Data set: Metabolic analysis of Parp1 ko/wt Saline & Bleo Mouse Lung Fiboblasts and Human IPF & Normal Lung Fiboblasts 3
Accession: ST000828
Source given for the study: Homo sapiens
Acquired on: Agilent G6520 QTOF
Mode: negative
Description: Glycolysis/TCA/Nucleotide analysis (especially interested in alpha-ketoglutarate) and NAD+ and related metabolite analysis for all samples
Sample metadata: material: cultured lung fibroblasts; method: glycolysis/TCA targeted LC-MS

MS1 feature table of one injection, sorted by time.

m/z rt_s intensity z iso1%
276.048 1785 6.2e2 - -
329.094 1785 5.1e2 - -
187.094 1785 5.0e2 - -
882.019 1785 4.8e2 - -
286.102 1786 6.7e2 - -
339.023 1787 7.9e2 - -
357.928 1787 7.0e2 - -
969.005 1787 5.7e2 - -
250.035 1787 5.5e2 - -
487.289 1787 5.2e2 - -
388.132 1788 6.9e2 - -
288.907 1788 5.4e2 - -
130.085 1789 7.0e2 - -
192.910 1789 6.6e2 - -
935.970 1789 6.2e2 - -
984.981 1789 5.5e2 - -
437.104 1789 5.0e2 - -
262.062 1790 6.6e2 - -
174.954 1791 8.0e2 - -
470.252 1791 5.1e2 - -
423.089 1792 8.0e2 - -
223.020 1792 7.3e2 - -
250.981 1792 6.5e2 - -
271.087 1792 6.2e2 - -
316.064 1792 5.5e2 - -
115.077 1793 9.1e2 - -
195.809 1793 5.0e2 - -
325.016 1794 1.0e3 - -
969.002 1794 6.1e2 - -
158.081 1794 6.0e2 - -
709.939 1794 5.6e2 - -
999.017 1795 7.9e2 - -
725.521 1795 5.6e2 - -
271.156 1796 8.3e2 - -
608.603 1796 5.2e2 - -
279.227 1796 5.2e2 - -
234.003 1796 4.9e2 - -
191.021 1796 4.8e2 - -
177.039 1797 1.0e3 - -
297.152 1797 9.4e2 - -
209.066 1797 8.1e2 - -
272.881 1797 7.4e2 - -
299.003 1798 8.0e2 - -
173.956 1798 7.4e2 - -
280.980 1798 5.4e2 - -
118.968 1798 5.3e2 - -
181.005 1798 5.1e2 - -
151.055 1799 9.0e2 - -
982.311 1799 7.0e2 - -
150.933 1799 6.8e2 - -
962.994 1799 5.8e2 - -
192.955 1799 4.9e2 - -
417.072 1800 9.8e2 - -
330.917 1800 6.5e2 - -
999.026 1801 5.9e2 - -
303.230 1801 5.9e2 - -
249.159 1801 5.3e2 - -
135.037 1801 5.1e2 - -
192.069 1801 4.9e2 - -
116.074 1802 6.2e2 - -
725.509 1802 6.1e2 - -
185.152 1802 5.7e2 - -
187.098 1802 5.5e2 - -
258.919 1803 8.9e2 - -
113.020 1803 7.4e2 - -
316.066 1803 7.3e2 - -
347.008 1803 6.1e2 - -
985.006 1803 5.4e2 - -
255.826 1803 4.9e2 - -
146.023 1804 5.1e2 - -
469.941 1804 5.1e2 - -
176.892 1806 8.2e2 - -
209.932 1806 7.1e2 - -
724.488 1806 5.2e2 - -
242.215 1807 6.8e2 - -
312.174 1807 6.6e2 - -
994.028 1807 6.6e2 - -
236.180 1807 4.9e2 - -
339.026 1807 4.9e2 - -
345.089 1808 1.1e3 - -
271.087 1808 7.5e2 - -
225.080 1809 7.2e2 - -
330.919 1809 6.7e2 - -
325.185 1809 5.6e2 - -
183.005 1810 8.2e2 - -
223.016 1810 7.0e2 - -
265.147 1811 1.0e3 - -
271.156 1811 6.4e2 - -
92.927 1811 5.7e2 - -
593.976 1811 5.7e2 - -
305.248 1811 5.0e2 - -
989.024 1811 5.0e2 - -
713.487 1812 5.8e2 - -
130.088 1812 5.5e2 - -
380.978 1812 4.8e2 - -
223.021 1813 8.3e2 - -
157.084 1813 5.1e2 - -
280.973 1813 4.9e2 - -
177.034 1814 1.0e3 - -
258.918 1814 8.9e2 - -
